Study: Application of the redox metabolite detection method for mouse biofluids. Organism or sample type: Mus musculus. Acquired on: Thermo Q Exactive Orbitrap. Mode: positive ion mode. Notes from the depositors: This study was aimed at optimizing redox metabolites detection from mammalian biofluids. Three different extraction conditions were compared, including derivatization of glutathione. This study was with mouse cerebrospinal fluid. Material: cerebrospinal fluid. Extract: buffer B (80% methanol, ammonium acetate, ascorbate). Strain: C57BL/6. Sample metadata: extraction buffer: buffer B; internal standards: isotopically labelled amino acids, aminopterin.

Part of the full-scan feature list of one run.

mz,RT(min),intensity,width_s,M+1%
166.046,16.09,1.8e4,66,-
164.920,16.09,1.7e4,9,-
314.146,16.09,1.6e4,24,-
126.128,16.09,1.5e4,6,-
118.065,16.09,1.4e4,26,-
211.952,16.12,1.7e4,27,-
114.055,16.12,1.5e4,29,-
164.107,16.12,1.5e4,26,-
161.092,16.12,1.4e4,47,-
261.946,16.14,1.9e4,26,-
129.127,16.17,1.8e4,44,-
326.146,16.17,1.8e4,48,-
337.940,16.17,1.7e4,12,-
202.068,16.19,4.5e4,12,-
145.170,16.19,2.0e4,62,-
288.195,16.19,1.8e4,33,-
686.199,16.22,2.7e4,136,-
155.081,16.22,2.2e4,27,-
84.044,16.22,2.0e4,39,-
374.856,16.22,1.8e4,32,-
492.404,16.22,1.8e4,15,-
222.112,16.22,1.8e4,12,-
98.984,16.24,3.3e4,26,-
125.038,16.24,2.5e4,9,-
535.264,16.24,2.1e4,75,-
96.081,16.24,1.8e4,30,-
109.065,16.24,1.6e4,44,-
280.983,16.27,6.2e4,211,-
256.933,16.27,1.6e4,45,-
217.180,16.27,1.5e4,47,-
154.123,16.27,1.5e4,35,-
221.138,16.27,1.5e4,20,-
113.071,16.29,3.0e4,39,-
132.077,16.29,2.9e4,38,-
234.134,16.29,1.6e4,32,-
335.906,16.29,1.6e4,11,-
218.936,16.29,1.5e4,15,-
208.118,16.32,5.9e4,14,-
173.092,16.32,4.0e4,18,-
374.062,16.32,1.9e4,32,-
235.154,16.32,1.6e4,6,-
124.076,16.32,1.6e4,66,-
172.097,16.34,2.2e4,188,-
199.133,16.34,1.9e4,41,-
312.900,16.34,1.8e4,21,-
118.050,16.37,2.3e4,68,-
125.038,16.37,2.3e4,12,-
145.122,16.37,2.1e4,250,-
112.076,16.37,1.9e4,26,-
177.112,16.37,1.8e4,38,-
283.225,16.37,1.6e4,17,-
300.897,16.39,1.8e4,23,-
244.190,16.39,1.7e4,32,-
240.142,16.42,2.3e4,112,-
305.251,16.42,2.2e4,39,-
140.118,16.42,1.6e4,32,-
131.162,16.44,2.3e4,109,-
211.200,16.44,2.2e4,142,-
322.294,16.44,2.1e4,47,-
149.071,16.44,2.0e4,97,-
261.121,16.44,1.7e4,26,-
183.168,16.44,1.6e4,36,-
225.196,16.47,2.1e4,101,-
359.922,16.47,2.0e4,23,-
195.983,16.47,1.9e4,17,-
137.071,16.47,1.7e4,45,-
175.131,16.47,1.7e4,14,-
372.065,16.47,1.6e4,15,-
126.066,16.47,1.6e4,23,-
292.908,16.47,1.6e4,14,-
293.174,16.47,1.5e4,27,-
98.984,16.50,3.9e4,12,-
125.037,16.50,2.4e4,23,-
335.906,16.50,1.7e4,8,-
118.065,16.50,1.5e4,39,-
448.349,16.50,1.4e4,14,-
218.895,16.52,2.9e4,39,-
178.903,16.52,1.5e4,9,-
188.941,16.52,1.5e4,26,-
208.118,16.55,7.6e4,11,-
342.139,16.55,5.9e4,9,-
309.129,16.55,4.4e4,12,-
580.321,16.55,2.5e4,17,-
317.149,16.55,2.1e4,9,-
240.096,16.55,2.0e4,12,-
179.128,16.55,1.7e4,23,-
195.138,16.57,2.4e4,208,-
620.435,16.57,1.6e4,29,-
247.226,16.60,1.5e4,20,-
526.430,16.60,1.5e4,17,-
224.083,16.60,1.5e4,9,-
200.201,16.62,2.2e4,20,-
87.044,16.62,2.0e4,208,-
74.098,16.62,1.9e4,14,-
170.925,16.62,1.8e4,41,-
212.986,16.62,1.7e4,21,-
152.071,16.62,1.6e4,8,-
144.043,16.65,1.9e4,18,-
155.070,16.67,1.8e4,57,-
297.082,16.67,1.5e4,26,-
140.126,16.70,3.7e4,110,-
278.268,16.70,2.4e4,53,-
230.175,16.70,1.8e4,32,-
191.128,16.70,1.7e4,23,-
201.112,16.70,1.6e4,9,-
140.118,16.70,1.6e4,27,-
166.086,16.70,1.6e4,54,-
147.076,16.72,2.6e4,48,-
158.118,16.72,2.6e4,327,-
390.877,16.72,2.0e4,26,-
353.918,16.72,1.7e4,38,-
193.159,16.72,1.5e4,11,-
340.881,16.75,2.0e4,26,-
405.299,16.75,1.7e4,42,-
116.016,16.75,1.6e4,20,-
91.054,16.75,1.5e4,14,-
229.143,16.77,1.5e4,12,-
413.884,16.80,2.3e4,42,-
137.096,16.80,2.2e4,337,-
550.217,16.80,2.0e4,103,-
125.038,16.82,2.5e4,18,-
210.170,16.82,1.5e4,33,-
98.984,16.85,3.5e4,14,-
277.179,16.85,1.5e4,9,-
130.123,16.85,1.5e4,11,-
145.019,16.87,1.9e4,18,-
124.076,16.87,1.8e4,18,-
137.060,16.90,1.7e4,26,-
174.112,16.90,1.7e4,11,-
133.065,16.90,1.5e4,24,-
164.107,16.90,1.5e4,18,-
221.017,16.92,4.1e4,131,-
181.159,16.92,2.1e4,20,-
238.180,16.92,2.1e4,14,-
148.025,16.92,1.7e4,21,-
334.960,16.92,1.7e4,9,-
201.149,16.92,1.6e4,14,-
304.899,16.92,1.6e4,20,-
221.074,16.92,1.5e4,8,-
275.978,16.95,2.1e4,157,-
182.009,16.95,1.9e4,20,-
266.914,16.95,1.6e4,20,-
159.157,16.95,1.6e4,23,-
98.984,16.97,3.5e4,14,-
118.068,16.97,2.7e4,51,-
125.037,16.97,2.3e4,24,-
167.143,16.97,1.9e4,68,-
187.096,16.97,1.8e4,97,-
117.070,17.00,1.5e4,12,-
154.948,17.00,1.5e4,20,-
317.149,17.00,1.5e4,17,-
144.102,17.00,1.5e4,14,-
165.091,17.02,2.3e4,112,-
300.897,17.05,2.4e4,18,-
180.102,17.05,1.7e4,21,-
112.039,17.05,1.7e4,11,-
293.174,17.05,1.7e4,26,-
150.091,17.05,1.6e4,20,-
125.038,17.07,2.8e4,27,-
370.981,17.07,2.3e4,51,-
760.217,17.07,2.3e4,75,-
179.128,17.07,1.8e4,47,-
227.200,17.07,1.7e4,26,-
116.016,17.07,1.7e4,12,-
342.139,17.10,6.2e4,17,-
173.092,17.10,5.3e4,15,-
180.087,17.10,3.0e4,45,-
113.071,17.10,2.9e4,48,-
129.066,17.10,2.3e4,187,-
211.952,17.10,1.6e4,41,-
193.159,17.12,1.9e4,36,-
140.107,17.12,1.8e4,115,-
219.971,17.12,1.8e4,47,-
314.146,17.12,1.8e4,56,-
260.912,17.15,1.9e4,12,-
312.899,17.17,2.1e4,47,-
150.128,17.17,2.0e4,41,-
624.234,17.17,1.7e4,14,-
74.097,17.20,2.5e4,65,-
532.384,17.20,2.3e4,51,-
107.085,17.20,2.1e4,38,-
352.937,17.20,2.1e4,84,-
96.081,17.20,1.7e4,29,-
305.251,17.20,1.5e4,38,-
221.138,17.20,1.5e4,41,-
260.149,17.20,1.4e4,15,-
156.150,17.22,2.3e4,134,-
155.118,17.25,3.0e4,104,-
127.087,17.25,2.7e4,149,-
250.891,17.25,1.7e4,35,-
261.120,17.25,1.7e4,68,-
152.071,17.25,1.6e4,56,-
390.867,17.25,1.6e4,24,-
112.076,17.25,1.6e4,48,-
274.959,17.27,1.8e4,15,-
283.225,17.27,1.7e4,32,-
238.180,17.27,1.7e4,12,-
91.054,17.30,1.9e4,24,-
453.875,17.30,1.7e4,24,-
304.936,17.32,1.7e4,24,-
199.133,17.32,1.5e4,12,-
124.112,17.32,1.5e4,38,-
165.091,17.32,1.5e4,11,-
112.039,17.32,1.4e4,11,-
186.185,17.35,3.0e4,104,-
340.267,17.35,2.5e4,103,-
488.357,17.35,2.5e4,33,-
376.900,17.35,2.5e4,148,-
256.933,17.35,1.9e4,27,-
535.264,17.35,1.8e4,38,-
230.175,17.35,1.7e4,53,-
580.322,17.35,1.7e4,17,-
166.107,17.38,2.6e4,18,-
121.040,17.38,2.4e4,139,-
359.922,17.38,1.7e4,33,-
182.009,17.40,1.9e4,15,-
227.163,17.40,1.6e4,33,-
334.960,17.43,2.3e4,51,-
239.128,17.43,2.3e4,140,-
116.071,17.43,1.9e4,59,-
126.091,17.43,1.8e4,119,-
194.154,17.43,1.5e4,18,-
208.118,17.45,6.7e4,21,-
125.107,17.45,2.9e4,103,-
251.070,17.45,2.4e4,275,-
557.245,17.45,2.3e4,78,-
374.062,17.45,2.0e4,17,-
114.066,17.45,2.0e4,26,-
372.065,17.45,1.9e4,41,-
298.959,17.45,1.9e4,36,-
137.025,17.45,1.5e4,42,-
156.102,17.48,2.1e4,136,-
154.123,17.48,1.8e4,32,-
116.053,17.48,1.8e4,21,-
116.016,17.48,1.8e4,56,-
191.128,17.48,1.6e4,21,-
297.947,17.48,1.5e4,33,-
137.060,17.48,1.5e4,23,-
251.978,17.50,3.3e4,169,-
539.163,17.50,2.3e4,154,-
145.170,17.50,2.1e4,63,-
155.154,17.50,1.8e4,11,-
434.832,17.50,1.5e4,17,-
125.037,17.53,2.3e4,14,-
166.097,17.53,2.1e4,32,-
121.086,17.53,2.0e4,181,-
229.143,17.53,1.7e4,11,-
175.131,17.53,1.7e4,20,-
221.138,17.53,1.6e4,12,-
375.937,17.55,7.3e4,255,-
337.940,17.55,2.2e4,84,-
167.143,17.55,1.7e4,12,-
179.990,17.58,3.4e4,131,-
335.944,17.58,2.2e4,146,-
185.184,17.58,2.0e4,57,-
170.925,17.58,1.8e4,26,-
247.226,17.58,1.7e4,21,-
293.934,17.58,1.7e4,14,-
532.384,17.58,1.6e4,15,-
223.169,17.60,1.8e4,23,-
227.200,17.63,1.9e4,33,-
99.055,17.63,1.8e4,27,-
197.117,17.63,1.7e4,69,-
174.112,17.63,1.5e4,50,-
212.164,17.65,2.0e4,143,-
155.070,17.65,1.6e4,32,-
453.902,17.68,2.5e4,199,-
84.044,17.68,2.2e4,84,-
370.981,17.68,1.9e4,26,-
141.127,17.68,1.7e4,15,-
182.009,17.68,1.7e4,14,-
326.146,17.68,1.5e4,14,-
304.936,17.68,1.5e4,15,-
244.190,17.68,1.5e4,9,-
316.188,17.70,2.9e4,45,-
412.849,17.70,2.5e4,119,-
180.102,17.70,2.2e4,11,-
390.877,17.70,1.9e4,65,-
260.997,17.70,1.8e4,15,-
116.071,17.70,1.7e4,72,-
222.112,17.70,1.6e4,14,-
400.349,17.70,1.6e4,15,-
106.086,17.70,1.6e4,9,-
214.091,17.73,5.2e4,35,-
375.925,17.73,2.5e4,204,-
142.086,17.73,2.2e4,53,-
620.435,17.73,2.1e4,66,-
338.894,17.73,1.7e4,68,-
240.096,17.73,1.7e4,57,-
259.916,17.73,1.7e4,36,-
211.096,17.73,1.7e4,11,-
375.902,17.75,3.6e4,107,-
177.112,17.75,2.4e4,35,-
256.983,17.78,5.5e4,166,-
181.939,17.78,3.1e4,60,-
143.154,17.78,2.2e4,167,-
151.075,17.78,2.1e4,71,-
143.118,17.78,1.7e4,27,-
293.174,17.78,1.6e4,20,-
311.944,17.80,6.1e4,195,-
452.880,17.80,3.7e4,54,-
334.872,17.80,2.7e4,104,-
180.003,17.80,2.3e4,125,-
217.180,17.80,1.8e4,97,-
418.893,17.83,3.1e4,158,-
127.050,17.83,2.2e4,107,-
223.980,17.83,2.1e4,125,-
405.299,17.83,1.7e4,27,-
204.123,17.83,1.6e4,9,-
199.997,17.83,1.6e4,35,-
352.909,17.83,1.5e4,35,-
137.071,17.85,2.2e4,66,-
335.906,17.85,2.1e4,80,-
191.128,17.85,1.7e4,8,-
353.918,17.85,1.5e4,26,-
197.117,17.85,1.5e4,35,-
222.965,17.88,1.8e4,48,-
221.074,17.88,1.7e4,48,-
199.000,17.88,1.5e4,30,-
352.971,17.90,2.2e4,160,-
126.066,17.90,1.6e4,24,-
352.921,17.93,4.7e4,195,-
131.107,17.93,1.8e4,45,-
207.174,17.93,1.5e4,14,-
244.932,17.95,2.2e4,68,-
155.081,17.95,1.8e4,23,-
360.864,17.95,1.7e4,9,-
167.143,17.95,1.7e4,8,-
193.159,17.95,1.6e4,29,-
213.098,17.98,6.5e4,140,-
202.068,17.98,4.8e4,9,-
147.076,17.98,4.5e4,14,-
300.923,17.98,3.7e4,134,-
225.196,17.98,2.4e4,89,-
175.119,17.98,2.2e4,24,-
113.071,17.98,2.2e4,66,-
170.117,17.98,1.9e4,66,-
535.265,17.98,1.7e4,15,-
488.357,17.98,1.6e4,20,-
117.102,17.98,1.5e4,32,-
448.290,17.98,1.4e4,20,-
181.159,18.00,1.7e4,9,-
155.990,18.03,3.6e4,92,-
98.984,18.03,3.2e4,15,-
268.103,18.03,2.5e4,32,-
260.912,18.03,1.8e4,26,-
298.959,18.03,1.8e4,18,-
580.322,18.03,1.7e4,41,-
360.902,18.05,1.6e4,6,-
251.164,18.05,1.6e4,15,-
173.165,18.05,1.6e4,38,-
278.927,18.05,1.5e4,14,-
277.957,18.08,2.2e4,110,-
373.944,18.08,1.9e4,24,-
144.102,18.08,1.9e4,48,-
125.038,18.08,1.8e4,26,-
139.087,18.08,1.8e4,9,-
143.081,18.08,1.8e4,66,-
124.097,18.08,1.7e4,94,-
150.091,18.08,1.6e4,75,-
102.013,18.10,4.4e4,152,-
269.004,18.10,2.2e4,122,-
166.046,18.10,1.9e4,84,-
165.091,18.10,1.8e4,41,-
405.299,18.10,1.6e4,33,-
346.981,18.13,4.6e4,130,-
98.984,18.13,3.5e4,14,-
219.971,18.13,2.0e4,74,-
221.074,18.13,1.6e4,12,-
221.138,18.13,1.6e4,32,-
227.128,18.13,1.5e4,11,-
124.041,18.15,1.8e4,27,-
250.086,18.15,1.7e4,20,-
143.070,18.18,1.7e4,11,-
131.162,18.18,1.7e4,9,-
141.127,18.18,1.5e4,9,-
415.916,18.18,1.5e4,12,-
215.973,18.20,3.3e4,15,-
312.899,18.20,2.4e4,100,-
214.180,18.20,1.7e4,36,-
457.157,18.20,1.7e4,23,-
302.868,18.20,1.5e4,12,-
332.330,18.20,1.5e4,12,-
250.994,18.23,3.4e4,69,-
352.937,18.23,2.2e4,33,-
142.948,18.23,2.0e4,21,-
370.981,18.23,2.0e4,26,-
182.009,18.23,1.8e4,17,-
124.076,18.23,1.8e4,14,-
184.920,18.23,1.7e4,17,-
532.384,18.23,1.6e4,47,-
211.200,18.23,1.5e4,20,-
230.175,18.23,1.5e4,18,-
116.107,18.26,2.4e4,104,-
164.128,18.26,1.8e4,14,-
256.933,18.28,2.6e4,48,-
456.813,18.28,1.9e4,54,-
832.238,18.28,1.8e4,104,-
167.143,18.28,1.7e4,66,-
117.102,18.28,1.5e4,15,-
